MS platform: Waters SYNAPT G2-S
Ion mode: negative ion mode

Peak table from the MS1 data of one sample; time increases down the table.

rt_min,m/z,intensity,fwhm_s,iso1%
6.61,497.190,1.4e3,41,-
6.61,530.288,1.2e3,37,-
6.61,211.132,1.1e3,29,-
6.61,435.159,8.9e2,37,-
6.61,477.169,7.9e2,49,-
6.61,317.157,5.5e2,25,-
6.70,567.271,1.5e3,16,-
6.70,311.165,1.4e3,58,-
6.70,237.109,1.3e3,25,-
6.70,299.183,1.1e3,78,-
6.70,297.168,9.8e2,49,-
6.70,552.239,9.6e2,42,-
6.70,433.104,8.6e2,20,-
6.70,471.252,6.2e2,34,-
6.70,403.228,5.4e2,46,-
6.76,315.178,1.2e3,24,-
6.76,557.285,1.0e3,17,-
6.76,453.242,7.4e2,53,-
6.76,475.247,6.6e2,44,-
6.76,301.199,5.2e2,29,-
6.76,237.148,4.9e2,25,-
6.82,397.162,1.5e3,41,-
6.82,465.173,1.4e3,12,-
6.82,553.255,1.1e3,51,-
6.82,323.182,1.0e3,20,-
6.82,402.190,7.7e2,29,-
6.90,239.127,1.6e3,46,-
6.90,329.193,7.3e2,63,-
6.90,441.243,6.3e2,44,-
6.90,351.177,6.3e2,42,-
6.90,369.223,5.3e2,71,-
6.90,521.228,3.7e2,29,-
6.96,232.057,1.2e3,32,-
6.96,353.196,1.2e3,37,-
6.96,405.244,9.3e2,24,-
6.96,513.224,5.2e2,20,-
6.96,319.173,5.2e2,20,-
7.04,455.220,1.5e3,37,-
7.04,343.172,1.1e3,22,-
7.04,499.246,8.7e2,53,-
7.04,531.214,8.4e2,37,-
7.04,457.236,7.9e2,49,-
7.04,429.242,7.9e2,32,-
7.04,341.193,7.3e2,66,-
7.04,325.199,5.4e2,29,-
7.10,263.125,1.3e3,29,-
7.10,399.179,1.1e3,49,-
7.10,501.261,9.6e2,46,-
7.10,507.175,9.2e2,46,-
7.10,417.243,6.0e2,36,-
7.18,489.227,1.5e3,12,-
7.18,323.146,1.2e3,53,-
7.18,433.236,1.1e3,29,-
7.18,609.351,1.1e3,29,-
7.18,455.257,8.6e2,25,-
7.18,655.395,8.2e2,12,-
7.18,267.157,5.2e2,20,-
7.18,475.284,2.8e2,33,-
7.24,238.076,1.4e3,29,-
7.24,279.158,1.3e3,33,-
7.24,447.254,7.2e2,45,-
7.24,501.299,6.1e2,45,-
7.24,357.187,5.9e2,28,-
7.24,307.151,5.0e2,24,-
7.24,195.912,4.5e2,29,-
7.24,327.214,4.0e2,40,-
7.24,541.293,3.6e2,20,-
7.29,532.226,1.5e3,12,-
7.29,353.229,1.4e3,42,-
7.29,243.159,1.3e3,20,-
7.29,333.188,1.1e3,17,-
7.29,503.315,1.0e3,32,-
7.29,481.273,8.4e2,35,-
7.29,367.209,6.7e2,35,-
7.29,317.096,5.9e2,24,-
7.29,431.259,5.7e2,32,-
7.29,515.313,5.0e2,28,-
7.29,242.942,3.6e2,49,-
7.29,531.308,3.5e2,20,-
7.37,427.210,1.5e3,20,-
7.37,469.237,1.2e3,20,-
7.37,255.158,1.2e3,20,-
7.37,415.228,1.1e3,66,-
7.37,433.274,7.4e2,32,-
7.37,443.260,6.4e2,37,-
7.37,459.254,6.3e2,33,-
7.37,351.160,5.9e2,29,-
7.37,457.273,5.9e2,28,-
7.37,197.154,3.8e2,28,-
7.43,469.272,7.0e2,40,-
7.43,225.058,6.6e2,28,-
7.43,269.174,3.7e2,28,-
7.43,321.168,3.2e2,21,-
7.43,268.866,2.3e2,45,-
7.51,463.190,1.3e3,24,-
7.51,371.202,9.1e2,20,-
7.51,265.147,8.6e2,28,-
7.51,523.283,6.6e2,20,-
7.51,479.258,5.1e2,45,-
7.51,494.243,4.0e2,21,-
7.51,154.946,2.1e2,17,-
7.57,491.278,1.3e3,32,-
7.57,361.219,7.4e2,41,-
7.57,381.223,6.6e2,20,-
7.57,471.289,4.1e2,33,-
7.57,165.979,3.0e2,52,-
7.57,471.107,2.5e2,33,-
7.65,473.269,1.1e3,15,-
7.65,257.173,9.8e2,15,-
7.65,373.182,7.9e2,15,-
7.65,361.161,6.5e2,37,-
7.65,459.288,3.8e2,28,-
7.65,351.158,2.5e2,25,-
7.71,377.241,1.4e3,88,30
7.71,183.011,8.0e2,36,-
7.71,409.181,5.8e2,20,-
7.71,469.276,5.2e2,45,-
7.71,195.909,2.4e2,32,-
7.77,483.288,6.4e2,45,-
7.77,359.203,6.0e2,40,-
7.77,465.095,5.8e2,25,-
7.77,341.173,4.7e2,20,-
7.77,299.183,3.7e2,23,-
7.77,461.152,3.4e2,36,-
7.77,102.949,2.8e2,40,-
7.85,279.611,9.6e2,32,26
7.85,240.909,3.3e2,71,-
7.90,385.218,1.4e3,16,-
7.90,465.203,1.2e3,13,-
7.90,146.938,5.4e2,116,-
7.90,480.271,3.0e2,28,-
7.90,257.844,1.7e2,28,-
7.98,441.246,1.4e3,21,-
7.98,597.292,4.9e2,40,-
7.98,600.218,2.3e2,28,-
7.98,166.909,1.8e2,41,-
8.04,289.615,7.2e2,40,-
8.04,225.069,2.4e2,35,-
8.12,485.271,1.3e3,15,-
8.12,150.915,4.6e2,105,-
8.12,192.927,4.4e2,133,-
8.12,337.180,3.0e2,69,-
8.12,399.234,1.9e2,28,-
8.12,374.901,1.8e2,40,-
8.18,154.946,2.3e2,51,-
8.24,307.187,9.1e2,28,-
8.24,597.281,1.9e2,28,-
8.31,315.250,1.5e3,33,-
8.31,343.245,1.4e3,20,-
8.31,404.259,1.2e3,116,-
8.31,295.134,7.2e2,32,-
8.31,411.230,6.5e2,12,-
8.31,311.218,5.7e2,16,-
8.37,509.280,7.8e2,16,-
8.37,401.241,6.4e2,85,-
8.37,353.174,1.9e2,32,-
8.45,327.176,1.2e3,40,-
8.45,277.142,7.2e2,16,-
8.45,437.258,2.8e2,25,-
8.51,266.148,7.0e2,93,-
8.51,321.206,6.2e2,20,-
8.51,102.949,3.7e2,45,-
8.51,546.272,3.3e2,36,-
8.51,379.208,2.6e2,36,-
8.59,271.225,9.2e2,25,-
8.59,309.168,5.6e2,85,-
8.59,279.160,3.6e2,154,-
8.59,473.274,3.2e2,33,-
8.59,405.261,2.7e2,32,-
8.59,378.242,2.3e2,40,-
8.59,333.131,2.1e2,60,-
8.59,312.169,2.0e2,48,-
8.65,349.201,3.6e2,20,-
8.65,194.924,2.5e2,78,-
8.65,355.244,2.2e2,15,-
8.65,402.245,1.7e2,25,-
8.65,532.857,1.6e2,35,-
8.70,435.200,8.0e2,28,-
8.70,367.210,4.0e2,16,-
8.70,250.839,2.5e2,88,-
8.78,371.239,8.5e2,16,-
8.78,328.899,7.4e2,80,-
8.78,309.171,6.9e2,77,-
8.78,437.214,3.9e2,65,-
8.78,174.863,3.1e2,101,-
8.84,396.886,6.7e2,76,-
8.84,429.269,4.7e2,73,-
8.84,412.857,2.0e2,25,-
8.92,305.172,5.4e2,17,-
8.92,212.001,4.2e2,40,-
8.92,260.914,3.6e2,98,-
8.92,295.225,3.5e2,40,-
8.92,330.896,2.6e2,65,-
8.98,275.023,1.9e2,49,-
9.06,353.211,2.7e2,23,-
9.06,494.811,2.5e2,48,-
9.06,616.816,2.0e2,50,-
9.12,118.932,2.5e2,93,-
9.12,181.071,1.5e2,28,-
9.17,297.240,8.9e2,20,-
